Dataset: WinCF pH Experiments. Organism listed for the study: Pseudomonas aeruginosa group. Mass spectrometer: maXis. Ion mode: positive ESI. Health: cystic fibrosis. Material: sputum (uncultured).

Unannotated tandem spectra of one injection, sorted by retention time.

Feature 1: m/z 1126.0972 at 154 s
moz = [94.982, 188.073, 189.076, 205.098, 206.101, 227.075, 554.303, 657.796, 922.003, 923.004]
RelativeIntensity = [0.09, 0.62, 0.08, 1.00, 0.18, 0.11, 0.08, 0.07, 0.36, 0.09]

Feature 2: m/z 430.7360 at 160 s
moz = [110.071, 129.103, 141.104, 169.096, 185.128, 213.085, 215.138, 229.151, 395.219, 428.244]
RelativeIntensity = [0.17, 1.00, 0.19, 0.16, 0.24, 0.19, 0.18, 0.17, 0.28, 0.16]

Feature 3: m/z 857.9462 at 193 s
moz = [215.955, 392.237, 396.236, 475.259, 480.255, 613.340, 778.849, 855.540, 856.415, 857.952]
RelativeIntensity = [0.17, 0.20, 0.18, 0.22, 0.17, 0.19, 0.18, 0.18, 0.25, 1.00]

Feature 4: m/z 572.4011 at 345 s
moz = [129.102, 171.112, 178.133, 186.125, 240.246, 255.177, 270.154, 465.338, 483.357, 572.396]
RelativeIntensity = [1.00, 0.15, 0.12, 0.30, 0.11, 0.12, 0.11, 0.20, 0.15, 0.20]

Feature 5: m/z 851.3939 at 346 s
moz = [173.133, 184.075, 191.085, 201.128, 243.138, 337.292, 431.205, 437.193, 438.197, 552.559]
RelativeIntensity = [0.13, 0.13, 0.12, 0.11, 0.11, 0.13, 0.11, 1.00, 0.13, 0.12]

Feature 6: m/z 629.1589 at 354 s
moz = [131.052, 186.118, 197.044, 255.112, 282.861, 431.120, 453.124, 454.124, 611.141, 629.156]
RelativeIntensity = [0.12, 0.11, 0.12, 0.15, 0.13, 0.15, 1.00, 0.37, 0.15, 0.27]

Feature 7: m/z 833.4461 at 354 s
moz = [176.083, 184.073, 249.855, 422.262, 437.192, 438.194, 439.201, 448.687, 632.502, 795.374]
RelativeIntensity = [0.07, 0.13, 0.07, 0.08, 1.00, 0.12, 0.11, 0.08, 0.07, 0.07]

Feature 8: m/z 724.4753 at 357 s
moz = [101.072, 120.083, 184.074, 187.143, 203.184, 215.138, 339.292, 437.194, 437.272, 438.196]
RelativeIntensity = [0.11, 0.11, 0.14, 0.15, 0.12, 0.15, 0.12, 1.00, 0.12, 0.27]

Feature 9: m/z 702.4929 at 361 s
moz = [184.076, 189.982, 281.141, 286.274, 288.292, 288.341, 289.295, 339.289, 393.210, 437.197]
RelativeIntensity = [0.08, 0.07, 0.07, 0.08, 1.00, 0.07, 0.17, 0.11, 0.09, 0.08]

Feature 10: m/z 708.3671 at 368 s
moz = [174.100, 184.077, 223.115, 242.114, 265.187, 280.263, 293.208, 437.192, 438.200, 596.806]
RelativeIntensity = [0.13, 0.15, 0.13, 0.15, 0.13, 0.25, 0.15, 1.00, 0.26, 0.13]

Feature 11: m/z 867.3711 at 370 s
moz = [437.198, 453.168, 454.171, 455.167]
RelativeIntensity = [0.05, 1.00, 0.30, 0.15]

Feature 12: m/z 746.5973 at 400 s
moz = [184.074, 185.080, 227.199, 339.258, 339.294, 471.777, 518.313, 577.514, 605.545, 746.607]
RelativeIntensity = [1.00, 0.14, 0.07, 0.07, 0.07, 0.07, 0.08, 0.07, 0.10, 0.08]

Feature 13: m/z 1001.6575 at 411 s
moz = [104.105, 184.075, 339.293, 340.290, 480.309, 496.334, 522.354, 523.359, 544.336, 943.982]
RelativeIntensity = [0.15, 0.39, 0.27, 0.14, 0.18, 0.14, 1.00, 0.52, 0.18, 0.12]

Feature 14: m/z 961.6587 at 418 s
moz = [104.109, 184.073, 438.299, 482.361, 504.347, 522.355, 523.360, 524.275, 524.357, 544.335]
RelativeIntensity = [0.07, 0.09, 0.07, 0.19, 0.06, 1.00, 0.27, 0.09, 0.09, 0.09]

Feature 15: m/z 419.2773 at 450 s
moz = [111.042, 121.066, 124.088, 140.091, 184.074, 221.088, 236.123, 293.144, 372.188, 419.275]
RelativeIntensity = [0.12, 0.13, 0.11, 0.13, 0.16, 0.12, 0.12, 0.12, 0.13, 1.00]

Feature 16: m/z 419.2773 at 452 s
moz = [92.057, 98.982, 120.067, 135.082, 159.117, 176.128, 184.074, 347.232, 357.252, 419.277]
RelativeIntensity = [0.16, 0.14, 0.14, 0.17, 0.13, 0.13, 0.14, 0.16, 0.14, 1.00]

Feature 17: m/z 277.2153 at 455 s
moz = [91.969, 93.033, 121.028, 123.120, 134.101, 149.024, 150.026, 181.155, 201.049, 217.172]
RelativeIntensity = [0.08, 0.12, 0.28, 0.07, 0.07, 1.00, 0.32, 0.07, 0.13, 0.07]

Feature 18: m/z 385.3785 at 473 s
moz = [118.088, 125.100, 135.122, 151.116, 181.018, 245.995, 265.232, 298.181, 324.326, 325.318]
RelativeIntensity = [0.23, 0.11, 0.17, 0.10, 0.13, 0.11, 0.11, 0.14, 1.00, 0.21]

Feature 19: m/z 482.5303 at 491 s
moz = [109.102, 126.073, 142.936, 171.086, 204.113, 282.315, 464.521, 465.523, 480.545, 482.530]
RelativeIntensity = [0.17, 0.25, 0.16, 0.16, 0.20, 0.19, 0.40, 0.18, 0.28, 1.00]

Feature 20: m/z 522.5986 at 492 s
moz = [121.101, 148.091, 179.180, 184.071, 223.092, 230.138, 284.301, 322.272, 378.285, 522.596]
RelativeIntensity = [0.07, 0.08, 0.08, 0.13, 0.08, 0.08, 0.08, 0.08, 0.07, 1.00]

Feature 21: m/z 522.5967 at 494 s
moz = [86.101, 110.095, 113.003, 140.070, 182.186, 184.072, 185.101, 203.120, 270.280, 522.596]
RelativeIntensity = [0.11, 0.10, 0.16, 0.10, 0.10, 0.13, 0.10, 0.11, 0.15, 1.00]

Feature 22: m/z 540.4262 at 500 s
moz = [104.106, 167.106, 184.074, 197.079, 205.105, 270.281, 271.287, 538.415, 538.594, 540.424]
RelativeIntensity = [0.42, 0.24, 0.38, 0.42, 0.22, 1.00, 0.27, 0.34, 0.24, 0.60]

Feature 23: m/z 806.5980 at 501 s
moz = [184.075, 337.277, 361.273, 362.278, 366.138, 387.287, 446.336, 605.547, 606.549, 657.231]
RelativeIntensity = [1.00, 0.22, 0.40, 0.14, 0.17, 0.14, 0.12, 0.15, 0.12, 0.12]

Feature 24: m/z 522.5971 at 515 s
moz = [184.071, 201.161, 283.270, 348.364, 349.368, 366.371, 367.380, 502.363, 503.364, 522.597]
RelativeIntensity = [0.06, 0.05, 0.06, 0.16, 0.09, 0.07, 0.05, 0.06, 0.07, 1.00]

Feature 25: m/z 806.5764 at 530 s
moz = [184.074, 185.080, 339.291, 361.271, 362.271, 446.339, 464.448, 606.548, 665.595, 667.608]
RelativeIntensity = [1.00, 0.17, 0.06, 0.21, 0.11, 0.08, 0.11, 0.06, 0.06, 0.09]

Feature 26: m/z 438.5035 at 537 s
moz = [105.073, 107.086, 119.084, 133.101, 152.085, 163.152, 165.125, 184.075, 418.395, 438.506]
RelativeIntensity = [0.13, 0.12, 0.13, 0.21, 0.12, 0.16, 0.13, 0.13, 0.12, 1.00]

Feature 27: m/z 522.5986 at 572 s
moz = [85.101, 130.066, 184.074, 266.285, 268.308, 270.318, 271.317, 422.830, 490.838, 522.598]
RelativeIntensity = [0.01, 0.01, 0.01, 0.01, 0.01, 0.03, 0.01, 0.01, 0.01, 1.00]

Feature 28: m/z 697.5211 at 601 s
moz = [181.050, 184.075, 207.066, 253.070, 309.132, 327.149, 514.461, 638.456, 639.448, 697.521]
RelativeIntensity = [0.21, 0.31, 0.22, 1.00, 0.24, 0.26, 0.48, 0.35, 0.24, 0.34]

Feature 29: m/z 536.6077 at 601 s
moz = [95.085, 116.069, 116.987, 256.263, 282.281, 284.296, 284.334, 437.294, 518.570, 536.612]
RelativeIntensity = [0.14, 0.15, 0.15, 0.22, 0.29, 0.28, 0.29, 0.14, 0.14, 1.00]

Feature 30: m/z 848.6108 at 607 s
moz = [146.980, 184.074, 185.082, 250.252, 476.485, 488.490, 506.492, 507.500, 830.599, 831.611]
RelativeIntensity = [0.08, 1.00, 0.11, 0.16, 0.08, 0.10, 0.21, 0.09, 0.09, 0.08]

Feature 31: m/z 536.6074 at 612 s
moz = [108.086, 225.210, 254.286, 256.263, 266.286, 282.284, 284.298, 302.318, 522.528, 536.609]
RelativeIntensity = [0.10, 0.13, 0.14, 0.20, 0.20, 0.11, 0.20, 0.11, 0.17, 1.00]

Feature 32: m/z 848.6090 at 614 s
moz = [184.072, 250.252, 251.254, 264.269, 321.958, 488.477, 489.480, 506.496, 507.494, 830.612]
RelativeIntensity = [1.00, 0.35, 0.14, 0.15, 0.15, 0.19, 0.14, 0.76, 0.38, 0.22]

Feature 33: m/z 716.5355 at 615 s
moz = [184.074, 339.291, 575.501, 577.519, 578.522]
RelativeIntensity = [1.00, 0.10, 0.12, 0.22, 0.06]

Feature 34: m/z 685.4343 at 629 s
moz = [184.076, 191.178, 207.066, 209.083, 253.073, 272.045, 498.271, 554.327, 573.977, 685.433]
RelativeIntensity = [0.21, 0.15, 0.17, 0.31, 0.27, 0.18, 0.20, 0.15, 0.17, 1.00]

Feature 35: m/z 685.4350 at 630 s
moz = [123.116, 124.088, 163.080, 177.111, 184.076, 321.295, 494.571, 648.641, 665.461, 685.433]
RelativeIntensity = [0.13, 0.13, 0.13, 0.13, 0.15, 0.13, 0.15, 0.13, 0.19, 1.00]

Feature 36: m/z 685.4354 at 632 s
moz = [109.105, 225.037, 264.272, 307.274, 399.244, 543.244, 552.328, 608.395, 665.463, 685.437]
RelativeIntensity = [0.04, 0.04, 0.05, 0.04, 0.04, 0.05, 0.05, 0.05, 0.04, 1.00]

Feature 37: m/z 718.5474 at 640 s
moz = [184.074, 185.078, 300.286, 495.269, 551.331, 556.534, 577.514, 578.520, 607.386, 663.445]
RelativeIntensity = [1.00, 0.21, 0.05, 0.05, 0.18, 0.06, 0.12, 0.06, 0.13, 0.09]

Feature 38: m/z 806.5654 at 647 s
moz = [143.081, 144.115, 184.074, 363.292, 623.493, 747.500, 748.502, 749.519, 751.509, 806.561]
RelativeIntensity = [0.32, 0.32, 1.00, 0.26, 0.24, 0.25, 0.23, 0.20, 0.21, 0.25]

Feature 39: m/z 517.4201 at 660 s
moz = [118.084, 125.135, 132.103, 175.148, 304.066, 428.399, 444.377, 515.345, 515.402, 515.435]
RelativeIntensity = [0.61, 0.65, 1.00, 0.56, 0.56, 0.60, 0.56, 0.64, 0.74, 0.84]

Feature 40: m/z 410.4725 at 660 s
moz = [81.071, 83.086, 95.086, 122.059, 184.207, 214.256, 242.284, 261.259, 267.292, 410.472]
RelativeIntensity = [0.09, 0.12, 0.13, 0.10, 0.08, 0.09, 0.11, 0.08, 0.09, 1.00]

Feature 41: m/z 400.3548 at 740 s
moz = [81.073, 102.101, 117.105, 121.101, 133.103, 172.141, 284.261, 311.284, 314.156, 400.359]
RelativeIntensity = [0.11, 0.11, 0.10, 0.11, 0.12, 0.12, 0.10, 0.10, 0.12, 1.00]

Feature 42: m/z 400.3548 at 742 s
moz = [85.031, 123.085, 124.090, 132.103, 147.123, 202.232, 207.217, 283.260, 350.220, 400.357]
RelativeIntensity = [0.10, 0.10, 0.11, 0.10, 0.11, 0.10, 0.10, 0.18, 0.10, 1.00]

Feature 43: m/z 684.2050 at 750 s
moz = [221.085, 239.095, 299.059, 343.021, 355.070, 359.031, 360.028, 361.029, 429.090, 430.097]
RelativeIntensity = [0.46, 0.66, 0.37, 0.39, 1.00, 0.67, 0.46, 0.42, 0.86, 0.53]

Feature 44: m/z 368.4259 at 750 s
moz = [105.069, 149.131, 186.103, 198.089, 313.216, 324.159, 324.328, 325.328, 360.918, 368.428]
RelativeIntensity = [0.15, 0.11, 0.12, 0.11, 0.12, 0.12, 0.36, 0.15, 0.16, 1.00]

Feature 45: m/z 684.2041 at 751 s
moz = [151.048, 221.083, 225.044, 341.019, 355.070, 359.031, 361.032, 400.988, 429.090, 431.084]
RelativeIntensity = [0.26, 0.27, 0.27, 0.56, 0.54, 0.69, 0.31, 0.30, 1.00, 0.45]

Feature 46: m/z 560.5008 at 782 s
moz = [98.066, 124.086, 132.105, 133.073, 189.166, 256.194, 331.252, 558.532, 558.568, 560.497]
RelativeIntensity = [0.09, 0.08, 0.08, 0.07, 0.09, 0.07, 0.07, 0.09, 0.07, 1.00]

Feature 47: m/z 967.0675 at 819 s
moz = [209.982, 215.135, 216.955, 311.953, 679.086, 761.593, 866.402, 922.011, 923.018, 927.873]
RelativeIntensity = [0.08, 0.08, 0.10, 0.08, 0.09, 0.08, 0.08, 1.00, 0.16, 0.12]
